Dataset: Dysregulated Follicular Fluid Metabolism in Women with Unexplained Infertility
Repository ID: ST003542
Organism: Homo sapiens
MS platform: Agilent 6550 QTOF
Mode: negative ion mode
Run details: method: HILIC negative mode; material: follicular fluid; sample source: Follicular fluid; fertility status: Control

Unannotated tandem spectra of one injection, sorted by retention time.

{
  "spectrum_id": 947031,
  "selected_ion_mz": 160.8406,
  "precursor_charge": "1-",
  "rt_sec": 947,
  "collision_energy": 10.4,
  "x": [100.9083,107.0117,118.0199,118.0318,119.0137,119.0232,121.0145,133.0194,160.8399],
  "I": [0.03,0.03,0.22,0.50,0.11,0.19,0.12,0.08,1.00]
}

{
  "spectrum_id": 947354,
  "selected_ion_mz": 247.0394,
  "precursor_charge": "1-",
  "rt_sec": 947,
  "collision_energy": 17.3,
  "x": [115.0009,129.0024,129.0160,174.9831,175.0210,178.9576,196.9003,204.9851,221.0257,228.9199],
  "I": [0.62,0.84,0.59,0.90,0.62,0.83,0.66,0.78,0.90,1.00]
}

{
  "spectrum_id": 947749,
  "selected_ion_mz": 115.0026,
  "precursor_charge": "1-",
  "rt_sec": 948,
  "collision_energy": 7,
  "x": [100.9270,115.0003],
  "I": [1.00,0.34]
}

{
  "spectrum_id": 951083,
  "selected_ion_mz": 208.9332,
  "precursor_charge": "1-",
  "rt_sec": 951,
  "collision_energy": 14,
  "x": [112.0009,116.9959,134.9703,136.9373,151.9980,154.9442,155.9474,156.9444,167.0602,167.0738],
  "I": [0.31,0.26,0.27,0.34,0.19,1.00,0.20,0.26,0.24,0.40]
}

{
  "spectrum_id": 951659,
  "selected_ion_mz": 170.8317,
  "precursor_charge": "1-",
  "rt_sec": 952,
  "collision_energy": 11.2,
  "x": [109.0092,113.0042,119.0042,134.8408,136.8456,136.9331,138.9321,154.9461,156.9344,170.8350],
  "I": [0.03,0.03,0.03,0.07,0.09,1.00,0.03,0.75,0.02,0.24]
}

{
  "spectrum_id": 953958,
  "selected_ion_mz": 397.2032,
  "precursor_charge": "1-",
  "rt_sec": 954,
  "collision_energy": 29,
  "x": [129.0130,138.9159,149.0790,180.9844,219.0577,228.9691,237.0007,249.9957,294.9704,397.2023],
  "I": [0.07,0.05,0.05,0.04,0.07,0.04,0.04,0.07,0.05,1.00]
}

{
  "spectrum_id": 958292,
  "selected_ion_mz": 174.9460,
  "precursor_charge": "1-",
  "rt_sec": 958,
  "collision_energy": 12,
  "x": [136.9326,137.9315,138.9249,154.9503,155.9324,155.9502,156.9482,158.9231,159.8913,160.8890],
  "I": [0.76,0.78,0.67,1.00,0.30,0.51,0.50,0.76,0.46,0.41]
}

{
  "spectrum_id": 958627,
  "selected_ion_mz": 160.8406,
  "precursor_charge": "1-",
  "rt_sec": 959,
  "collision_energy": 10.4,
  "x": [108.9733,118.0300,119.0118,120.0346,135.0191,142.9956,160.8396],
  "I": [0.07,0.04,0.13,0.20,0.09,0.16,1.00]
}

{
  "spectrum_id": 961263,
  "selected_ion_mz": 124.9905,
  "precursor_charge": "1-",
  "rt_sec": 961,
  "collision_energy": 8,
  "x": [106.9750,124.9912],
  "I": [0.11,1.00]
}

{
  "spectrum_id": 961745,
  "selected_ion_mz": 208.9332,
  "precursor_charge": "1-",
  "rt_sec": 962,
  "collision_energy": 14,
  "x": [100.9347,136.9356,154.9247,154.9444,156.9417,165.0595,165.0866,191.0129,192.9593,194.9163],
  "I": [0.32,0.41,0.42,1.00,0.26,0.21,0.24,0.23,0.31,0.28]
}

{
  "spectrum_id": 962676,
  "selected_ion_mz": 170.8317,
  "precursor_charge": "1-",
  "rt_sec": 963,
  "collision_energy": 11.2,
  "x": [126.0249,134.8638,136.8625,136.9353,137.9343,154.8910,154.9263,154.9468,156.0400,170.8327],
  "I": [0.07,0.21,0.18,1.00,0.10,0.06,0.15,0.55,0.07,0.27]
}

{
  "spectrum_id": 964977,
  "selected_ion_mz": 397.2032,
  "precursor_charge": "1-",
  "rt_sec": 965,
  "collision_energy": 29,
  "x": [109.0143,114.0099,139.0157,173.0810,187.0061,213.9640,304.1642,319.2181,349.0042,397.2020],
  "I": [0.07,0.06,0.07,0.06,0.06,0.07,0.07,0.07,0.10,1.00]
}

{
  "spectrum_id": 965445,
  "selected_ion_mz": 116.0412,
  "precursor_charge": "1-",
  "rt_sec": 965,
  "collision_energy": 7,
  "x": [100.9234],
  "I": [1.00]
}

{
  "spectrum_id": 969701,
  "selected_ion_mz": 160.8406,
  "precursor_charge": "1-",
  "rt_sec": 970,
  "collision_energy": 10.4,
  "x": [118.0185,119.0270,129.0367,140.9947,160.8416],
  "I": [0.26,0.18,0.11,0.12,1.00]
}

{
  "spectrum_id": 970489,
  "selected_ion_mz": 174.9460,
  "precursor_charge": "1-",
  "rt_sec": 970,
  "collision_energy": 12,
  "x": [101.0082,116.9991,121.0258,130.9632,136.9366,138.9316,149.0242,154.9472,156.9298,156.9437],
  "I": [0.58,0.16,0.28,0.16,1.00,0.65,0.29,0.55,0.42,0.43]
}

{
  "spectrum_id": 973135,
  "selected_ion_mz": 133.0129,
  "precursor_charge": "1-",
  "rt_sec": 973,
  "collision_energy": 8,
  "x": [100.9165,107.0189,115.0041,115.9877,116.0024,133.0144],
  "I": [0.21,0.12,1.00,0.06,0.13,0.61]
}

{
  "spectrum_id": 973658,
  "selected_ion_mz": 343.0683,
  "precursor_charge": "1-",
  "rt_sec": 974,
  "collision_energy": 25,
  "x": [100.9333,116.0526,184.9397,200.9270,200.9725,212.0195,226.9722,245.0954,253.0373,256.0150],
  "I": [0.55,0.38,0.70,0.38,0.64,0.49,0.67,0.50,0.36,1.00]
}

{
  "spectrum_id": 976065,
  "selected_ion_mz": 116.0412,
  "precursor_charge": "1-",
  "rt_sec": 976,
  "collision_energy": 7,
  "x": [114.0318],
  "I": [1.00]
}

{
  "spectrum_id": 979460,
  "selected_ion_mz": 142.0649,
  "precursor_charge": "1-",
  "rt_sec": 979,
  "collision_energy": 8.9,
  "x": [100.9304,108.0009,114.0288,116.0354,117.0474,124.9848,126.1072,142.0619],
  "I": [0.02,0.05,0.12,0.30,0.09,0.05,0.03,1.00]
}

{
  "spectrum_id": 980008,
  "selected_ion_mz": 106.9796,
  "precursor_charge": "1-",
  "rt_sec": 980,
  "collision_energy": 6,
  "x": [106.9650,106.9808,107.0443],
  "I": [0.70,1.00,0.41]
}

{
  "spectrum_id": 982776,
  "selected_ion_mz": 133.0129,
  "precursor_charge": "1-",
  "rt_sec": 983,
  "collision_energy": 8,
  "x": [100.9129,114.9843,115.0038,116.0090,133.0103],
  "I": [0.09,0.62,1.00,0.26,0.67]
}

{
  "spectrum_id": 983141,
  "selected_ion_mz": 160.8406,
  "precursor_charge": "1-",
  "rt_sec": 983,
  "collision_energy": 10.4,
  "x": [105.0112,107.0434,118.0268,119.0156,143.8829,144.8703,160.8374],
  "I": [0.30,0.19,0.34,0.38,0.21,0.37,1.00]
}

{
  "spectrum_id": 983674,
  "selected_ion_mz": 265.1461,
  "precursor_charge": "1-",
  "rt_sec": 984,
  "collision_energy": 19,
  "x": [116.9931,146.9763,148.0009,149.9825,152.8696,180.9992,216.9867,226.9969,248.9671,265.1438],
  "I": [0.05,0.10,0.05,0.05,0.05,0.08,0.12,0.07,0.05,1.00]
}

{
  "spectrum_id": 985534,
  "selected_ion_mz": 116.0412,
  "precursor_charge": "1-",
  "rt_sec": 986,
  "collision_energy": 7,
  "x": [116.0473,116.1123],
  "I": [1.00,0.01]
}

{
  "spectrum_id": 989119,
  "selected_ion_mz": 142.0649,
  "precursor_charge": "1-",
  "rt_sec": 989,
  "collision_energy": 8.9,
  "x": [101.9400,116.0522,117.0385,118.0186,142.0619],
  "I": [0.06,0.09,0.03,0.05,1.00]
}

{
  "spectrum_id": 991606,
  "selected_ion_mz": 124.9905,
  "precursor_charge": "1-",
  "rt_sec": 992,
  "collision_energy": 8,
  "x": [106.9803,107.0015,124.9883],
  "I": [0.69,0.06,1.00]
}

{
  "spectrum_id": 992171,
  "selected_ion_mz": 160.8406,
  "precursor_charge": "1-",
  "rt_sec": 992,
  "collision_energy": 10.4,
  "x": [108.9802,118.0111,134.9541,136.9143,145.8418,160.8404],
  "I": [0.02,0.05,0.03,0.07,0.07,1.00]
}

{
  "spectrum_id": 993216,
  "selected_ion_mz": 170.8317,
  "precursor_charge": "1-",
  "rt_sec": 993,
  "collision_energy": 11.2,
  "x": [104.9791,125.0437,130.0682,134.8646,136.9107,136.9369,154.9465,154.9914,156.0764,170.8318],
  "I": [0.19,0.17,0.43,0.45,0.29,0.16,0.35,0.23,0.23,1.00]
}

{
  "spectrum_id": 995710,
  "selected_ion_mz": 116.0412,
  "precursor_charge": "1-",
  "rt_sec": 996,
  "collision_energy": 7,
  "x": [116.0491],
  "I": [1.00]
}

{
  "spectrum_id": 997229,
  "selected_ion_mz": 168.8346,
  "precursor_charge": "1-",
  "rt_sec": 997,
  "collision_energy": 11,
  "x": [104.9808,121.0101,125.0041,125.0231,130.0166,132.8628,134.8651,136.8660,142.9946,168.8358],
  "I": [0.18,0.08,0.16,0.22,0.16,0.08,0.15,0.15,0.23,1.00]
}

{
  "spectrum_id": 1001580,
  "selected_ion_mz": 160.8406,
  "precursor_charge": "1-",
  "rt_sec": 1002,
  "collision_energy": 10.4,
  "x": [143.8504,160.8386],
  "I": [0.06,1.00]
}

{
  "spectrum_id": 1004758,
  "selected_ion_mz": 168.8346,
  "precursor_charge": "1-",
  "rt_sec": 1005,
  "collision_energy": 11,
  "x": [104.9864,125.0232,136.8375,136.9353,142.9906,168.8353],
  "I": [0.36,0.31,0.02,0.20,0.18,1.00]
}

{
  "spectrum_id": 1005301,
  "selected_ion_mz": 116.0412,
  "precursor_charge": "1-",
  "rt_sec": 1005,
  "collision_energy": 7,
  "x": [116.0258,116.0481,116.1386],
  "I": [0.18,1.00,0.06]
}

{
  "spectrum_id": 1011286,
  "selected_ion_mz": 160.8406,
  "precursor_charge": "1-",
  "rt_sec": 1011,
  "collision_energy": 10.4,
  "x": [110.1026,127.8696,160.8388],
  "I": [0.07,0.15,1.00]
}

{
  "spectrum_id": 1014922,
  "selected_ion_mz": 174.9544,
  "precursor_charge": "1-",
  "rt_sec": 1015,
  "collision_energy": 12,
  "x": [101.0067,102.9660,109.0128,119.0059,128.9468,130.9651,131.9620,141.8394,145.0164,146.9565],
  "I": [0.49,0.24,0.24,0.43,0.20,1.00,0.25,0.06,0.21,0.11]
}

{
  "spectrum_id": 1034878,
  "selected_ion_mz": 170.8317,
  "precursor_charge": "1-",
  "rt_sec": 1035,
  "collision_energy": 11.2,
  "x": [119.0080,129.1169,136.9118,170.8330],
  "I": [0.10,0.07,0.14,1.00]
}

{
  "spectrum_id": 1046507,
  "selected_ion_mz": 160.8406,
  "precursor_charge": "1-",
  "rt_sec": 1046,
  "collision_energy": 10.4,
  "x": [116.9430,160.8415],
  "I": [0.17,1.00]
}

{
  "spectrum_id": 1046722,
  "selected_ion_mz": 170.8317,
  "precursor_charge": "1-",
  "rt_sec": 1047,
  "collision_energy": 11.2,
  "x": [102.0219,102.9973,119.0039,128.8598,128.8789,136.9122,136.9382,154.9473,170.8309],
  "I": [0.12,0.63,0.75,0.42,0.13,0.60,0.44,0.17,1.00]
}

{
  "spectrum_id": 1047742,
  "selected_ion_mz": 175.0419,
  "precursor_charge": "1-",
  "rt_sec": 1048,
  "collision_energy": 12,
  "x": [101.0048,102.9641,102.9841,119.0153,121.0299,127.0218,129.0217,130.9620,157.9130,175.0428],
  "I": [0.17,0.08,0.11,0.26,0.11,0.11,0.09,0.40,0.09,1.00]
}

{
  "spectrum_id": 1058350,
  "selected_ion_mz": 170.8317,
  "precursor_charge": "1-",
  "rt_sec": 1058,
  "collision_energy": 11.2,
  "x": [118.9878,119.0086,126.8707,134.8651,145.0338,152.8867,170.8316],
  "I": [0.04,0.09,0.09,0.09,0.21,0.19,1.00]
}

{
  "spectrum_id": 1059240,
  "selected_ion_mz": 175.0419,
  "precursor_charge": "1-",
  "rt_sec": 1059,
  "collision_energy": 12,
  "x": [101.0049,101.9689,114.9857,117.0355,119.0113,130.9471,130.9671,140.9988,143.0008,175.0385],
  "I": [0.09,0.10,0.08,0.08,0.12,0.11,0.13,0.06,0.09,1.00]
}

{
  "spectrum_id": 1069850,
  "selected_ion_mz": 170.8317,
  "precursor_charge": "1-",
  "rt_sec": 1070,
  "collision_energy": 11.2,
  "x": [112.0858,117.0020,120.9914,126.9401,136.9380,144.0107,154.9506,170.8341],
  "I": [0.62,0.46,0.22,0.80,0.40,0.29,0.19,1.00]
}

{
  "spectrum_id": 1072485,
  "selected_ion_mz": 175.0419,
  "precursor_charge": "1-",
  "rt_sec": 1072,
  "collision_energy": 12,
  "x": [101.0010,102.0064,118.9935,119.0154,130.0365,130.9381,130.9603,134.9922,145.0191,175.0384],
  "I": [0.13,0.06,0.09,0.24,0.08,0.13,0.29,0.13,0.07,1.00]
}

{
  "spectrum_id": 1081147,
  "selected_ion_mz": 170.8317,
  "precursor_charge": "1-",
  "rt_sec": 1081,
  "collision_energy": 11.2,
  "x": [111.0623,119.0044,127.0676,130.9671,131.0828,134.8570,134.9014,136.9276,154.9474,170.8307],
  "I": [0.55,0.90,0.67,0.64,0.22,0.10,0.44,0.23,0.34,1.00]
}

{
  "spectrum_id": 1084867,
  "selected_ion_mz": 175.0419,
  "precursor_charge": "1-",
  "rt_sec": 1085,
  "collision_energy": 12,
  "x": [100.0267,101.0082,102.9714,118.9789,119.0186,130.9633,132.9438,146.9423,158.9167,175.0414],
  "I": [0.14,0.29,0.08,0.08,0.25,0.31,0.14,0.13,0.12,1.00]
}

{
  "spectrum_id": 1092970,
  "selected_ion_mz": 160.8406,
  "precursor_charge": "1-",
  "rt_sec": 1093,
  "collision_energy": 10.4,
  "x": [118.8819,140.8975,144.8912,160.8393],
  "I": [0.06,0.17,0.02,1.00]
}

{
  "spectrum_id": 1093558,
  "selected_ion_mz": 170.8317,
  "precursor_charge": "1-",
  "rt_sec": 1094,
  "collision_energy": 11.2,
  "x": [128.8677,128.9532,141.8394,152.8905,170.8319],
  "I": [0.13,0.21,0.16,0.20,1.00]
}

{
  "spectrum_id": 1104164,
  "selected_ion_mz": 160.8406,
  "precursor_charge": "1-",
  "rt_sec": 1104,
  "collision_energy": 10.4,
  "x": [125.8762,131.0060,160.8412],
  "I": [0.12,0.03,1.00]
}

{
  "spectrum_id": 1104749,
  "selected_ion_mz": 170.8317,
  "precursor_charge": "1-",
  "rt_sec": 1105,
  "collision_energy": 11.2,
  "x": [101.0009,114.0021,118.9358,119.9900,126.8798,130.9646,136.9346,142.9863,152.9885,170.8354],
  "I": [0.15,0.17,0.14,0.11,0.21,0.25,0.12,0.14,0.20,1.00]
}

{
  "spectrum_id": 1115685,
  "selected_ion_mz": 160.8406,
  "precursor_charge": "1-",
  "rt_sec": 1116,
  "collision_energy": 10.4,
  "x": [118.0186,119.0289,142.8797,160.8401],
  "I": [0.03,0.04,0.04,1.00]
}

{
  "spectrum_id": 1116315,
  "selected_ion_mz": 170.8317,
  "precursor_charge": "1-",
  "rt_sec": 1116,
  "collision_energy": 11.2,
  "x": [119.0194,136.9320,137.9380,170.8306],
  "I": [0.22,0.29,0.33,1.00]
}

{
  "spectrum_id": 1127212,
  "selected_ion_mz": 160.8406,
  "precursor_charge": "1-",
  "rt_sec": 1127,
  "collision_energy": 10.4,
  "x": [118.9244,133.6708,160.8421],
  "I": [0.11,0.02,1.00]
}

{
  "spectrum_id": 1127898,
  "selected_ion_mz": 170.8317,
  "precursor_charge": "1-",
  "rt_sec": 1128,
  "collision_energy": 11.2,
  "x": [101.0014,126.9067,136.9230,136.9384,150.9949,170.8298],
  "I": [0.24,0.22,0.24,0.44,0.46,1.00]
}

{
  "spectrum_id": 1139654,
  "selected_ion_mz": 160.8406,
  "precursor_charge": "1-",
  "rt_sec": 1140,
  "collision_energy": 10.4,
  "x": [118.0301,119.0041,142.8781,156.1850,160.8413],
  "I": [0.08,0.13,0.08,0.02,1.00]
}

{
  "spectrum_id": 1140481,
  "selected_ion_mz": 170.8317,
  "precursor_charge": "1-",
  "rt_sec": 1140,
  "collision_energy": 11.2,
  "x": [114.9118,119.0194,126.8754,126.9028,126.9538,128.8516,136.9149,136.9320,154.9508,170.8312],
  "I": [0.60,0.20,0.29,0.19,0.27,0.48,0.39,0.48,0.42,1.00]
}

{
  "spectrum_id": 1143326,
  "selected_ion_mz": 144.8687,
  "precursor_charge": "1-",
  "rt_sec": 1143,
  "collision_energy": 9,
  "x": [102.0564,102.9628,118.0035,144.8695],
  "I": [0.54,0.36,1.00,0.65]
}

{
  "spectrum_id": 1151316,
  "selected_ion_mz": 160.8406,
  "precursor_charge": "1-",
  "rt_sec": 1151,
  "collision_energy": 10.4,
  "x": [117.0152,117.0299,118.0187,128.8434,143.8492,160.8400],
  "I": [0.12,0.04,0.17,0.19,0.11,1.00]
}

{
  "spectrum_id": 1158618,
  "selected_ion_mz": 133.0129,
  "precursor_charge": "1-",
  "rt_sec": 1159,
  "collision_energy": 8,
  "x": [115.0034,115.9923,133.0121],
  "I": [0.60,0.23,1.00]
}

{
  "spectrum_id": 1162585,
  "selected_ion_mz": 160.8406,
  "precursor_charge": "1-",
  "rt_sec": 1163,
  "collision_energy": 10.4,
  "x": [160.8410,160.9334],
  "I": [1.00,0.21]
}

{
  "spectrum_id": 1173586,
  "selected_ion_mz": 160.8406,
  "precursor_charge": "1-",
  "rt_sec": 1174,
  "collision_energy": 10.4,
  "x": [116.9129,116.9815,125.8747,127.8696,129.8697,160.8416],
  "I": [0.13,0.07,0.05,0.25,0.20,1.00]
}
